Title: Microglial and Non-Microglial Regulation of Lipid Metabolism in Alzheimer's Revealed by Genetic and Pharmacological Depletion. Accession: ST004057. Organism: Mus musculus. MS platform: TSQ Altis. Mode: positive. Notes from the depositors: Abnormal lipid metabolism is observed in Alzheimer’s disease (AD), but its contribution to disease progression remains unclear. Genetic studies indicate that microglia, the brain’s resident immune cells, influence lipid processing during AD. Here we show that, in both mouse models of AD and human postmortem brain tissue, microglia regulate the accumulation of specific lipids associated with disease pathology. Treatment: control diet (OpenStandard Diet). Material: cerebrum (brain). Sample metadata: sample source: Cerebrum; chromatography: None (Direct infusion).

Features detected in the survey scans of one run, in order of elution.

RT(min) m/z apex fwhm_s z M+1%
5.56 659.0 3.4e4 11 - -
5.56 855.8 3.3e4 6 - -
5.56 852.0 3.0e4 5 - -
5.56 912.4 2.9e4 5 - -
5.57 714.8 9.5e4 4 - -
5.57 607.4 7.9e4 5 - -
5.57 713.8 6.7e4 2 - -
5.57 717.4 6.0e4 8 - -
5.57 709.0 4.0e4 8 - -
5.57 888.9 3.5e4 12 - -
5.57 951.0 3.3e4 5 - -
5.57 907.0 3.3e4 8 - -
5.57 993.2 3.2e4 10 1 94
5.57 910.4 3.1e4 22 - -
5.57 987.9 2.3e4 3 - -
5.58 707.5 9.6e4 6 - -
5.58 618.4 9.2e4 5 - -
5.58 708.5 8.6e4 13 - -
5.58 798.2 8.2e4 10 - -
5.58 617.6 8.2e4 4 - -
5.58 621.5 7.8e4 4 - -
5.58 705.5 6.7e4 4 - -
5.58 869.2 6.4e4 6 - -
5.58 659.8 5.2e4 10 - -
5.58 838.2 4.7e4 6 - -
5.58 870.9 4.5e4 6 - -
5.58 696.0 4.1e4 6 - -
5.58 981.5 4.1e4 6 - -
5.58 929.8 3.9e4 6 - -
5.58 926.0 3.9e4 11 - -
5.60 661.6 9.9e4 5 - -
5.60 662.5 9.1e4 6 - -
5.60 660.9 7.9e4 9 - -
5.60 663.5 7.6e4 3 - -
5.60 629.8 6.6e4 7 - -
5.60 753.2 6.4e4 4 - -
5.60 969.6 6.0e4 6 1 83
5.60 748.6 6.0e4 12 - -
5.60 972.9 4.6e4 5 1 75
5.60 976.1 4.4e4 5 1 89
